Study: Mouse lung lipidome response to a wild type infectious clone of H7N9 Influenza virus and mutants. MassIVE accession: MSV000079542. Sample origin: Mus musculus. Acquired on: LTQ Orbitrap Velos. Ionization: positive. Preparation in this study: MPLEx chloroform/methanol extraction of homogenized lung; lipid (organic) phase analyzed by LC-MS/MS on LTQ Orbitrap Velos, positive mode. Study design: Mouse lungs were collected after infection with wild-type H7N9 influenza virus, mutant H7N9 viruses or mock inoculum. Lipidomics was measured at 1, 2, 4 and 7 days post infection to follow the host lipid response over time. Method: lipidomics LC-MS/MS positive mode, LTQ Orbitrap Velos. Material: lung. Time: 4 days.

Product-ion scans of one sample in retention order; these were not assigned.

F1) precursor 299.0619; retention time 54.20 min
85.098,3;
123.128,7;
135.033,6;
137.093,3;
139.139,3;
151.092,6;
155.145,12;
159.010,3;
163.027,5;
169.149,5;
173.191,3;
177.022,4;
197.152,6;
199.112,15;
201.116,4;
207.255,3;
207.962,3;
211.156,13;
224.859,3;
235.091,3;
237.128,2;
239.144,28;
240.286,2;
241.224,8;
243.189,8;
244.255,4;
253.203,5;
254.229,17;
257.090,18;
263.214,14;
270.302,7;
271.098,3;
280.343,4;
281.195,100;
282.331,37;
283.011,23

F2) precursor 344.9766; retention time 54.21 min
74.045,5;
84.118,3;
98.048,2;
133.178,8;
137.144,3;
154.074,2;
155.116,4;
161.811,3;
171.109,5;
175.210,2;
179.100,6;
181.112,8;
183.183,4;
193.074,5;
218.269,3;
219.129,2;
225.996,3;
233.129,3;
248.097,2;
255.195,4;
263.195,4;
264.150,2;
267.180,2;
271.131,7;
279.256,3;
281.345,11;
282.256,2;
285.302,12;
287.201,9;
299.098,10;
300.194,14;
303.110,100;
317.198,12;
327.124,72;
328.235,41;
328.993,22

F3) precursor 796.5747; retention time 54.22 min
184.058,46;
184.834,2;
412.320,5;
487.285,2;
505.325,4;
655.627,22;
673.606,9;
737.595,4;
753.595,100;
754.654,2;
778.626,2

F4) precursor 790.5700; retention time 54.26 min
184.031,54;
480.347,2;
550.337,7;
605.594,100;
606.600,2;
648.585,1;
649.552,32;
730.528,12;
731.518,5;
732.586,3;
746.548,2;
747.569,3;
772.505,3

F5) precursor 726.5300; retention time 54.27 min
266.301,2;
267.265,1;
361.292,16;
362.283,31;
363.297,22;
364.283,70;
365.274,100;
366.248,53;
366.969,4;
585.550,3;
666.482,1;
667.526,2;
681.466,2;
707.646,2;
708.551,36

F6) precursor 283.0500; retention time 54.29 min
120.924,1;
140.118,1;
187.992,1;
246.279,1;
266.020,3;
267.017,8;
267.284,1;
268.996,2;
273.162,1;
283.049,100

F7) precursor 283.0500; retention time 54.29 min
71.095,2;
98.907,3;
105.065,2;
109.142,3;
115.080,2;
117.063,1;
141.157,3;
149.087,1;
151.081,1;
162.813,2;
165.199,3;
167.185,8;
171.084,3;
177.137,2;
182.152,5;
185.215,4;
191.183,7;
198.228,3;
201.135,9;
204.025,2;
207.033,7;
209.166,2;
219.127,4;
223.159,4;
224.209,2;
226.246,2;
227.193,2;
237.207,9;
241.224,3;
245.997,2;
249.156,1;
255.078,2;
265.211,100;
266.122,12;
267.040,13;
267.797,1

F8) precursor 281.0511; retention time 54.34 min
109.050,12;
123.064,6;
149.080,2;
150.038,5;
156.994,4;
165.134,5;
179.154,3;
182.976,10;
185.099,4;
193.209,1;
196.220,5;
197.208,1;
203.116,2;
205.179,8;
207.187,4;
220.042,4;
221.098,12;
223.146,6;
235.214,13;
236.111,4;
239.212,12;
245.257,19;
263.275,100;
264.125,4;
267.953,3

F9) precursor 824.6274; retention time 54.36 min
184.004,62;
184.961,9;
185.949,4;
262.009,3;
390.252,2;
570.469,2;
572.328,2;
585.601,2;
607.578,2;
619.491,3;
625.475,3;
626.780,2;
627.562,4;
638.707,3;
639.616,16;
641.565,4;
664.570,2;
683.575,9;
701.519,5;
726.052,2;
742.684,3;
743.659,5;
750.602,2;
761.917,5;
764.540,6;
765.562,33;
766.625,100;
768.730,3;
778.715,3;
779.626,5;
781.575,2;
788.569,2;
792.839,2;
805.952,2;
806.611,42;
807.433,4

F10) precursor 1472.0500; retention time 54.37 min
573.531,2;
666.234,2;
704.582,1;
706.500,75;
720.596,11;
721.711,7;
725.573,4;
727.608,3;
756.641,4;
766.692,100;
767.508,8;
780.851,19;
782.315,2;
820.820,1;
830.484,5;
843.737,5;
870.473,4;
889.915,4;
908.434,7;
949.641,7;
950.651,3;
1087.990,5;
1268.260,2;
1384.293,4;
1410.012,7;
1412.920,1

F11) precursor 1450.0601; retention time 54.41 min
666.812,2;
692.647,16;
694.297,2;
715.938,5;
716.674,100;
718.659,30;
719.647,8;
725.613,4;
730.622,4;
732.687,10;
733.705,12;
734.585,79;
735.310,4;
746.803,3;
747.640,5;
748.736,11;
758.657,20;
786.660,6;
793.802,3;
819.732,5;
858.734,2;
859.492,1;
875.681,2;
886.671,3;
899.773,8;
901.121,5;
901.733,2;
915.718,4;
917.004,4;
917.757,4;
930.303,5;
941.611,7;
1390.823,8;
1391.547,3

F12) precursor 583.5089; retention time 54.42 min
135.084,3;
149.110,3;
159.125,2;
165.197,3;
171.151,2;
175.090,3;
183.191,3;
187.149,4;
199.218,4;
201.146,6;
203.219,10;
213.200,2;
215.192,2;
219.194,3;
241.203,3;
243.295,2;
257.274,3;
259.292,2;
267.328,5;
269.236,19;
271.316,6;
277.266,8;
279.257,100;
285.217,13;
287.231,6;
305.285,2;
381.339,3;
399.469,2;
491.533,16;
493.476,2;
509.599,11;
519.879,3;
525.419,3;
547.630,6;
565.562,30;
566.560,3

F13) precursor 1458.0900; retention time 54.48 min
526.391,6;
691.757,3;
692.777,100;
706.777,5;
716.800,12;
722.849,3;
723.804,7;
724.727,4;
736.743,10;
737.691,21;
738.816,8;
742.886,7;
756.824,2;
766.656,91;
767.894,6;
768.819,5;
779.192,9;
780.815,20;
806.713,3;
851.851,3;
875.862,6;
949.870,8;
1303.212,8

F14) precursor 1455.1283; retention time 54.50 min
703.621,2;
718.778,8;
719.789,7;
720.600,86;
721.620,78;
722.696,3;
732.567,3;
733.780,3;
734.651,86;
735.627,100;
736.668,13;
737.722,6;
748.705,8;
749.722,10;
750.535,2;
751.742,2;
805.915,2;
833.774,2;
844.751,1;
858.708,1;
903.808,4;
904.807,1;
917.713,5;
918.705,1;
919.784,2;
944.060,2;
1068.821,1;
1392.510,1;
1395.176,2;
1396.182,10;
1396.895,1

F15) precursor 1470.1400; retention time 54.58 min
734.667,58;
735.643,100;
736.619,53;
748.653,8;
749.660,14;
750.683,10;
917.839,3;
918.689,5;
919.680,4;
1411.101,5

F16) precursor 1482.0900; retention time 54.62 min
716.719,7;
734.632,65;
735.611,79;
736.647,52;
737.604,5;
746.602,54;
747.610,88;
748.634,100;
749.717,9;
750.637,8;
760.635,11;
761.599,10;
762.711,22;
766.617,7;
780.667,1;
820.733,2;
833.714,1;
858.723,2;
872.682,2;
917.697,3;
918.709,8;
919.739,2;
929.657,3;
930.916,2;
931.777,4;
986.427,2;
1015.828,1;
1113.999,1;
1115.240,2;
1225.161,2;
1229.932,1;
1313.634,1;
1326.200,1;
1355.979,1;
1423.253,16;
1482.083,3

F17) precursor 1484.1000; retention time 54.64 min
566.642,6;
692.757,4;
702.671,2;
716.706,11;
718.126,6;
718.750,52;
730.692,2;
732.675,2;
734.596,100;
735.658,43;
736.834,28;
737.938,16;
738.722,5;
747.731,11;
748.734,44;
749.588,62;
750.640,91;
751.490,5;
752.946,4;
753.630,9;
762.915,2;
763.806,5;
764.689,5;
766.624,15;
767.676,2;
768.841,16;
780.871,9;
781.662,4;
782.592,7;
913.819,4;
931.647,3;
932.703,5;
933.586,3;
1230.138,4;
1254.716,3;
1425.149,6

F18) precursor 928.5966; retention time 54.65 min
283.287,13;
335.367,26;
483.452,18;
503.297,12;
528.549,8;
535.475,36;
543.078,54;
556.414,19;
568.521,36;
586.668,63;
587.937,12;
604.863,48;
629.454,16;
638.112,19;
652.470,11;
658.430,5;
671.255,8;
672.218,28;
683.754,43;
685.009,35;
689.099,30;
690.170,49;
722.611,19;
734.509,40;
745.772,18;
752.688,17;
766.515,24;
773.880,20;
811.678,13;
840.741,27;
868.678,60;
869.960,15;
882.861,15;
886.858,21;
911.088,100;
911.871,32

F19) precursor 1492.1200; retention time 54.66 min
573.537,2;
574.535,4;
575.472,2;
697.511,3;
698.614,4;
699.568,2;
734.607,77;
735.590,2;
748.629,14;
749.668,2;
750.599,1;
756.595,16;
757.613,25;
758.626,100;
759.885,1;
772.642,15;
819.710,1;
917.672,6;
941.738,5;
1433.130,5

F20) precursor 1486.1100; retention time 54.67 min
573.848,11;
692.753,5;
718.572,100;
719.797,28;
720.687,42;
732.715,22;
734.509,31;
735.765,20;
736.879,21;
738.663,6;
742.685,6;
744.727,20;
748.591,8;
749.753,25;
750.760,48;
751.673,70;
752.685,46;
754.691,14;
763.786,5;
766.719,51;
767.474,15;
768.704,70;
769.797,8;
770.952,8;
782.832,21;
901.863,5;
933.804,9;
935.885,17;
937.440,8;
1066.715,7;
1119.211,54;
1121.044,11;
1134.960,8;
1159.930,13;
1201.123,8;
1427.240,27

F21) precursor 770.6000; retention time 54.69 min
184.014,100;
184.995,26;
185.977,10;
386.341,2;
483.406,2;
505.239,2;
587.656,2;
629.569,7;
647.581,3;
710.581,2;
711.525,16;
727.512,33;
752.613,1

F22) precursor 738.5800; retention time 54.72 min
104.107,1;
125.000,3;
127.004,1;
146.982,1;
184.073,100;
185.077,45;
186.078,48;
187.081,11;
188.083,2

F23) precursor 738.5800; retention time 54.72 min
184.013,100;
184.996,52;
186.016,58;
187.016,12;
188.043,3;
498.432,1;
499.501,1;
500.398,1;
597.514,1;
679.525,18;
695.639,1;
720.609,2

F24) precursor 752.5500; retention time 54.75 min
184.016,18;
185.008,4;
267.325,3;
284.259,2;
310.688,2;
361.305,13;
362.217,22;
363.320,13;
364.251,71;
365.264,100;
366.258,50;
368.376,2;
387.308,24;
388.305,50;
389.287,33;
390.239,59;
391.260,92;
392.264,49;
477.099,4;
478.357,11;
551.648,3;
569.472,2;
583.541,7;
609.650,4;
610.618,2;
611.658,30;
623.938,9;
692.543,3;
693.614,8;
707.720,2;
709.571,4;
722.541,4;
723.202,6;
733.954,2;
734.590,89;
735.449,2

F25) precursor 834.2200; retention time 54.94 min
184.026,79;
207.057,4;
223.117,5;
250.041,3;
251.012,4;
266.987,23;
267.965,7;
281.066,19;
297.106,2;
325.032,2;
341.014,38;
355.079,82;
358.903,2;
371.099,99;
372.924,3;
429.119,79;
429.863,3;
445.133,100;
447.053,12;
478.434,4;
479.327,5;
503.126,8;
506.301,5;
518.495,3;
519.237,15;
560.293,9;
577.343,5;
578.332,5;
649.671,7;
650.621,8;
651.627,4;
773.604,18;
774.603,57;
775.576,16;
815.744,5;
816.619,9

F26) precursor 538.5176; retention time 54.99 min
132.995,5;
140.062,6;
143.904,6;
149.045,75;
150.044,7;
151.042,22;
167.056,24;
184.073,84;
221.084,17;
223.080,6;
225.063,6;
231.146,5;
264.267,15;
281.051,64;
282.052,33;
283.049,67;
284.025,5;
299.062,85;
300.062,44;
301.059,100;
322.914,8;
328.964,9;
343.015,10;
344.975,14;
345.980,10;
346.973,28;
354.049,5;
357.065,5;
359.026,7;
361.027,18;
415.034,13;
416.039,14;
417.035,65;
419.850,16;
478.866,10;
505.120,6

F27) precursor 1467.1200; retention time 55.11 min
707.566,1;
731.679,8;
732.641,93;
733.632,100;
734.634,91;
735.622,97;
736.626,12;
746.612,13;
747.718,13;
748.756,12;
749.717,13;
750.974,1;
760.625,1;
761.632,1;
819.942,1;
820.817,1;
859.693,2;
915.733,7;
916.682,9;
917.712,17;
918.756,24;
919.818,14;
1284.282,2;
1408.209,10;
1409.302,1

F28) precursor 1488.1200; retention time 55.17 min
478.461,4;
552.522,2;
571.449,6;
572.427,3;
573.453,4;
625.420,2;
678.610,2;
695.647,3;
697.842,4;
706.512,3;
726.627,2;
734.669,3;
736.566,4;
737.625,2;
746.434,2;
748.649,20;
750.822,2;
751.589,3;
752.618,4;
753.857,25;
754.679,42;
756.625,34;
757.684,9;
768.630,5;
773.771,2;
783.693,2;
784.782,4;
904.711,3;
1000.269,3;
1120.827,100;
1121.471,58;
1122.434,8;
1123.455,3;
1212.631,3;
1415.489,3;
1448.248,2

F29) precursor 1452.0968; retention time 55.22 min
692.598,2;
706.550,1;
716.634,3;
717.706,9;
718.661,100;
719.742,1;
732.670,16;
734.634,63;
735.717,9;
736.783,2;
748.719,12;
749.615,1;
760.682,2;
803.914,1;
858.593,1;
899.891,1;
901.663,3;
917.760,5;
1393.233,7

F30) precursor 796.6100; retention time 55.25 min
184.011,100;
185.014,20;
186.031,5;
509.424,1;
540.315,2;
613.614,1;
653.593,2;
654.598,2;
655.587,10;
673.531,1;
737.611,3;
753.601,10;
778.166,1;
778.829,1

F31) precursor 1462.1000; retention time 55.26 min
639.472,8;
653.430,9;
655.458,3;
668.521,26;
697.663,3;
699.778,4;
701.490,5;
704.740,29;
718.586,20;
720.624,21;
721.386,4;
725.685,3;
726.631,11;
728.391,90;
732.939,12;
734.645,36;
736.620,2;
742.731,3;
748.349,14;
756.724,100;
758.614,10;
772.767,8;
816.836,4;
834.885,8;
884.668,32;
885.726,6;
912.603,4;
914.571,28;
944.871,5;
1221.867,10;
1325.974,7;
1338.276,13;
1403.637,4;
1405.299,5;
1419.145,6;
1427.193,4

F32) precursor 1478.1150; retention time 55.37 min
716.606,1;
718.621,11;
719.655,13;
732.761,2;
733.783,2;
734.630,51;
735.633,45;
736.588,2;
743.591,3;
744.632,100;
745.631,93;
746.578,2;
748.803,14;
749.728,12;
751.191,2;
758.725,13;
759.716,10;
760.643,7;
761.641,6;
775.669,1;
804.948,1;
819.720,1;
869.692,1;
917.687,10;
918.795,5;
919.762,1;
927.794,4;
928.824,3;
943.772,2;
984.861,1;
1111.588,1;
1112.755,5;
1296.250,1;
1420.299,8

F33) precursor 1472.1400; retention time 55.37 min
98.984,1;
104.107,1;
125.000,4;
184.073,100;
185.077,22;
186.078,12;
187.081,1;
198.089,2;
735.573,1;
736.576,2;
737.577,1

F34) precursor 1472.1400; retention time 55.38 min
734.674,28;
735.638,65;
736.655,100;
737.643,70;
738.638,23;
748.621,4;
749.656,10;
750.651,15;
751.724,12;
752.650,4;
821.778,2;
822.758,1;
917.794,1;
918.826,3;
919.708,7;
920.753,6;
921.708,2;
1412.118,1;
1413.274,7

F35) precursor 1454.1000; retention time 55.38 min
692.512,3;
693.606,8;
718.791,22;
719.713,47;
720.659,100;
732.794,2;
734.073,9;
734.732,88;
735.779,22;
738.205,6;
748.699,15;
749.444,2;
762.667,9;
803.783,3;
837.781,6;
844.700,5;
861.620,3;
902.893,3;
917.736,19;
1272.619,1;
1395.278,17;
1408.049,4;
1436.248,10;
1439.074,4

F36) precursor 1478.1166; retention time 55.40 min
718.649,16;
732.637,3;
734.641,54;
735.754,3;
743.666,5;
744.694,100;
745.689,3;
748.714,14;
758.693,11;
759.681,2;
760.725,13;
761.742,2;
774.748,3;
829.787,2;
917.745,8;
927.868,2;
943.686,2;
1419.337,5;
1420.334,1

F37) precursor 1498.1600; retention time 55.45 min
98.984,2;
104.107,1;
125.000,5;
184.073,100;
185.077,20;
186.078,11;
187.081,1;
198.089,2

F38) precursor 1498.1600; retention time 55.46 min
734.613,27;
735.643,69;
736.621,100;
737.622,63;
738.651,23;
748.686,2;
749.688,11;
750.690,19;
751.587,11;
752.599,3;
760.658,27;
761.628,69;
762.631,97;
763.620,69;
764.613,30;
774.732,2;
775.709,9;
776.619,16;
777.699,11;
778.688,6;
821.712,1;
822.804,1;
847.992,1;
848.796,2;
918.887,3;
919.633,4;
920.662,5;
921.690,3;
944.827,3;
945.808,7;
946.813,6;
947.794,3;
1131.123,4;
1438.172,3;
1439.207,16;
1480.254,1

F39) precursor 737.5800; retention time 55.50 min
125.000,3;
184.074,100;
185.077,35;
186.078,28;
187.081,3

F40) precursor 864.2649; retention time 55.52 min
267.025,5;
281.028,15;
341.003,9;
355.047,100;
371.085,23;
429.098,27;
445.109,21;
503.120,32;
519.199,8;
577.054,19;
593.151,3;
678.631,1;
782.038,2;
782.654,14;
799.266,2;
805.598,1;
813.355,2;
815.118,96;
829.205,28;
830.045,1;
845.854,1;
846.686,1
